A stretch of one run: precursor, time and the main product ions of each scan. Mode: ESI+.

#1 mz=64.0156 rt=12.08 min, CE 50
53.1508 100

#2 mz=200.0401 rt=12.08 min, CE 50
58.9429 45
66.9630 56
74.0852 44
200.0406 100

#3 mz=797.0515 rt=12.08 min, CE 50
84.0804 58
86.0956 42
110.0713 100
137.8855 42
168.0947 36

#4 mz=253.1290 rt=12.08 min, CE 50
63.6551 100
86.9553 97
108.3271 85

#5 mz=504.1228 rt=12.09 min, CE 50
70.0248 9
110.0711 100
137.0457 26
156.0764 73

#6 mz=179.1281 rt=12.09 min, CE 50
48.3593 46
49.5939 46
55.6820 43
84.0808 100
91.2296 61
161.3542 53

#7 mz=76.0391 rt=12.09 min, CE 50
57.7333 100

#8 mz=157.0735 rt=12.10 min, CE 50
83.0607 4
84.0633 10
94.0480 8
96.0637 10
110.0712 22
111.0750 100

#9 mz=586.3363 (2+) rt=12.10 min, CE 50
243.1023 94
281.8574 95
375.5010 99
424.7923 95
509.0387 92
510.4041 100
866.3873 90

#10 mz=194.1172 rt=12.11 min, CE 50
58.0652 33
107.0493 34
135.0439 100
172.1752 11
194.1163 57

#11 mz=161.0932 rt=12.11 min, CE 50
44.2421 12
45.7832 11
63.6044 13
85.0999 12
114.0846 100
115.0883 43
148.6038 12
154.5299 11

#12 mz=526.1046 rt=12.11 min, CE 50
72.3596 92
77.0187 88
96.5786 90
115.1733 87
183.6234 92
477.8462 100
501.8343 90

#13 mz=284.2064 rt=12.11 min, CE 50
52.4960 85
61.5942 100
62.7475 92
64.7115 92
67.5082 86
94.1017 80
100.8549 95
113.4625 81

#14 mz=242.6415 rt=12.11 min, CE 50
58.0650 100
84.0809 99
127.9249 62
240.1714 48

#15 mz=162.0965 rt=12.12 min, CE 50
87.0736 10
98.0614 6
100.0771 7
115.0879 100
162.0968 19

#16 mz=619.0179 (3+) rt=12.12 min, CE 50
155.6530 78
418.6169 86
1600.7924 100

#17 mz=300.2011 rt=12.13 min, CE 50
57.5388 87
126.5939 74
165.3179 76
165.6008 75
180.1235 85
258.1960 100

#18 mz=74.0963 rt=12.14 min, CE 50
46.0650 10
74.0963 100

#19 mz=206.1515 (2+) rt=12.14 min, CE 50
54.2506 7
58.0652 24
70.0648 15
74.4736 6
84.0804 32
116.5719 8
151.3102 7
155.9982 7
191.2743 7
206.1516 100
241.1533 8
303.8434 7

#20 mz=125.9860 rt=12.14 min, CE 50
46.8801 86
108.0444 100

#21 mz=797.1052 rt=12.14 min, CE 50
84.0807 74
93.0443 26
108.0307 29
110.0712 100
120.0808 55
129.1015 32
157.1115 34
160.1229 31
331.7867 29
763.6307 30

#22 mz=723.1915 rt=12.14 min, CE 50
173.9483 100
332.8335 84
563.0730 87
602.2235 98

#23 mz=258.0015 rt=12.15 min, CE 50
83.0603 40
109.0424 18
156.9911 31
162.1787 17
165.9910 28
168.0069 100
168.9906 66

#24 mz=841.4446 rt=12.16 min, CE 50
866.4545 76
1485.0730 91
2406.8831 100

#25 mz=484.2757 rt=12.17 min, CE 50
58.0652 68
72.9910 11
84.0805 100
394.7715 13
484.2755 86

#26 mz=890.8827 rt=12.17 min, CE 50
401.9947 100

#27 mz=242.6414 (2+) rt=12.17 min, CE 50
57.2072 19
58.0650 76
67.0543 21
70.0287 19
73.9808 14
80.4594 14
84.0807 100
85.0647 25
88.0395 58
94.0563 15
120.1884 14
143.9662 16
150.9595 18
153.6126 39
182.3032 14
185.1292 19
233.7763 20
240.1709 64
305.8454 16
306.2166 34

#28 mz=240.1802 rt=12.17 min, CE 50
50.5286 82
55.3469 80
66.3407 81
85.9918 88
168.0436 90
234.3600 100

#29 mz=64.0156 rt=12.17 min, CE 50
42.7796 100
59.5970 84
60.7569 98

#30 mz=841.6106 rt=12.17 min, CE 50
463.0135 100

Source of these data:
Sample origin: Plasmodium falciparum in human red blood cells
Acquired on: Thermo Orbitrap Exploris 240
Treatment: vehicle (DMSO)
Time: 8 h
Health: infected
Material: red blood cells
Strain: PfD7-GFP
Run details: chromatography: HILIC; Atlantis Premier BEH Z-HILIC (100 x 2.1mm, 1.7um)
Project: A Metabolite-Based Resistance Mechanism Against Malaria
